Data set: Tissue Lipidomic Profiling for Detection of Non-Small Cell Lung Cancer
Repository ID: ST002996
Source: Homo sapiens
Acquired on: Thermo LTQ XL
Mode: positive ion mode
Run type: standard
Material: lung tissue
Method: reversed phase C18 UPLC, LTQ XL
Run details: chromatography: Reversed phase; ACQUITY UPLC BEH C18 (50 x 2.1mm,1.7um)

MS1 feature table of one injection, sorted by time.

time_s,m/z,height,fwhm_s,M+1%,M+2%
196,502.316,2.6e5,41,-,-
196,398.345,2.4e5,12,-,-
196,311.164,2.1e5,69,-,-
196,159.102,1.7e5,79,-,-
196,1098.676,1.7e5,22,-,-
196,214.253,1.7e5,19,-,-
196,186.103,1.6e5,9,-,-
196,564.358,1.5e5,11,-,-
196,554.176,1.4e5,15,-,-
196,236.167,1.3e5,14,-,-
196,229.144,1.2e5,7,-,-
197,281.247,1.6e5,32,-,-
197,496.420,1.4e5,43,-,-
197,202.108,1.4e5,25,-,-
197,281.267,1.4e5,20,-,-
198,556.441,2.1e5,155,-,-
198,332.331,2.1e5,56,-,-
198,242.284,2.1e5,53,-,-
198,355.284,1.6e5,28,-,-
198,408.368,1.3e5,11,-,-
199,435.295,2.9e5,205,-,-
199,394.352,1.9e5,82,-,-
199,452.394,1.8e5,13,-,-
199,520.333,1.8e5,144,-,-
199,366.321,1.5e5,13,-,-
199,327.201,1.4e5,5,-,-
201,450.357,1.5e5,6,-,-
201,454.373,1.4e5,16,-,-
201,135.102,1.3e5,8,-,-
201,370.432,1.3e5,8,-,-
201,441.298,1.2e5,14,-,-
202,630.618,2.4e5,296,-,-
202,280.162,1.9e5,21,-,-
202,681.482,1.6e5,15,-,-
202,166.123,1.6e5,91,-,-
202,400.414,1.5e5,7,-,-
202,526.333,1.5e5,14,-,-
202,340.394,1.4e5,12,-,-
202,270.279,1.3e5,11,-,-
203,437.193,2.1e5,201,-,-
